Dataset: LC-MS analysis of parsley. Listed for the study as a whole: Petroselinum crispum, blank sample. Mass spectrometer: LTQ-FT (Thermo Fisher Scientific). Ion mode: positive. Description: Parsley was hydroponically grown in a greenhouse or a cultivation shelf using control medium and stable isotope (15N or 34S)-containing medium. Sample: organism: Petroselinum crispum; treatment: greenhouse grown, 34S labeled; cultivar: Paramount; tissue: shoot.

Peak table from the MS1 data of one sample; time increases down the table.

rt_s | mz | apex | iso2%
648 | 753.634 | 6.1e4 | 25
648 | 206.885 | 6.0e4 | -
648 | 669.673 | 5.9e4 | 23
648 | 526.758 | 5.9e4 | -
648 | 442.796 | 5.7e4 | -
648 | 962.538 | 5.1e4 | 94
648 | 862.603 | 4.9e4 | 61
648 | 668.674 | 4.7e4 | -
648 | 778.642 | 4.5e4 | 75
648 | 585.711 | 4.2e4 | 14
648 | 752.635 | 4.0e4 | -
648 | 546.728 | 3.9e4 | -
648 | 1048.498 | 3.6e4 | 42
648 | 703.667 | 3.3e4 | -
648 | 584.712 | 3.1e4 | -
648 | 274.873 | 3.0e4 | -
648 | 838.595 | 3.0e4 | -
648 | 619.705 | 2.9e4 | -
648 | 1046.500 | 2.9e4 | -
648 | 714.650 | 2.8e4 | -
648 | 798.612 | 2.8e4 | -
648 | 837.596 | 2.8e4 | -
648 | 660.687 | 2.7e4 | -
648 | 618.706 | 2.6e4 | -
648 | 745.648 | 2.5e4 | 32
648 | 921.557 | 2.5e4 | 40
648 | 661.686 | 2.5e4 | -
648 | 702.667 | 2.5e4 | -
648 | 829.608 | 2.4e4 | -
648 | 528.756 | 2.4e4 | -
648 | 1132.460 | 2.3e4 | -
648 | 871.590 | 2.2e4 | 59
648 | 836.596 | 2.1e4 | -
650 | 612.717 | 3.2e4 | -
650 | 630.689 | 3.1e4 | -
650 | 882.573 | 2.7e4 | -
650 | 168.930 | 2.5e4 | -
652 | 672.650 | 2.8e4 | -
652 | 714.631 | 2.5e4 | -
652 | 581.567 | 2.3e4 | -
652 | 756.612 | 2.2e4 | -
652 | 1140.412 | 2.2e4 | -
652 | 799.591 | 2.1e4 | -
654 | 716.611 | 2.9e4 | -
656 | 468.720 | 5.5e4 | -
656 | 214.838 | 3.3e4 | -
656 | 894.483 | 3.2e4 | -
656 | 978.445 | 2.6e4 | -
656 | 618.671 | 2.6e4 | -
656 | 702.633 | 2.5e4 | -
656 | 581.537 | 2.4e4 | -
656 | 450.748 | 2.4e4 | -
656 | 592.665 | 2.2e4 | -
658 | 380.765 | 6.4e4 | -
658 | 726.559 | 6.0e4 | -
658 | 464.726 | 5.7e4 | -
658 | 558.636 | 5.6e4 | -
658 | 642.598 | 5.4e4 | -
658 | 810.521 | 5.4e4 | -
658 | 384.759 | 5.2e4 | -
658 | 556.640 | 5.2e4 | -
658 | 296.804 | 5.0e4 | -
658 | 724.563 | 4.0e4 | -
658 | 808.525 | 3.9e4 | -
658 | 640.602 | 3.7e4 | -
658 | 728.557 | 3.3e4 | -
658 | 300.798 | 3.0e4 | -
658 | 472.679 | 3.0e4 | -
658 | 644.596 | 2.8e4 | -
658 | 560.634 | 2.7e4 | -
658 | 434.723 | 2.7e4 | -
658 | 812.518 | 2.6e4 | -
658 | 637.624 | 2.4e4 | -
658 | 554.660 | 2.3e4 | -
658 | 474.674 | 2.3e4 | -
658 | 436.718 | 2.2e4 | -
658 | 596.642 | 2.1e4 | -
660 | 548.688 | 4.8e4 | -
660 | 534.710 | 2.3e4 | -
660 | 676.626 | 2.2e4 | -
660 | 595.643 | 2.0e4 | -
662 | 718.607 | 9.4e4 | 63
662 | 802.568 | 8.0e4 | 72
662 | 636.643 | 6.8e4 | -
662 | 886.530 | 6.3e4 | 57
662 | 632.650 | 4.3e4 | -
662 | 214.838 | 2.8e4 | -
662 | 593.664 | 2.4e4 | -
662 | 786.595 | 2.4e4 | -
662 | 800.573 | 2.4e4 | -
662 | 677.625 | 2.2e4 | -
662 | 722.603 | 2.2e4 | -
663 | 970.492 | 3.8e4 | -
663 | 631.669 | 3.6e4 | -
663 | 714.632 | 3.1e4 | -
663 | 673.649 | 3.1e4 | -
663 | 1054.454 | 3.1e4 | 83
663 | 972.489 | 2.6e4 | -
663 | 630.670 | 2.4e4 | -
663 | 526.157 | 2.1e4 | -
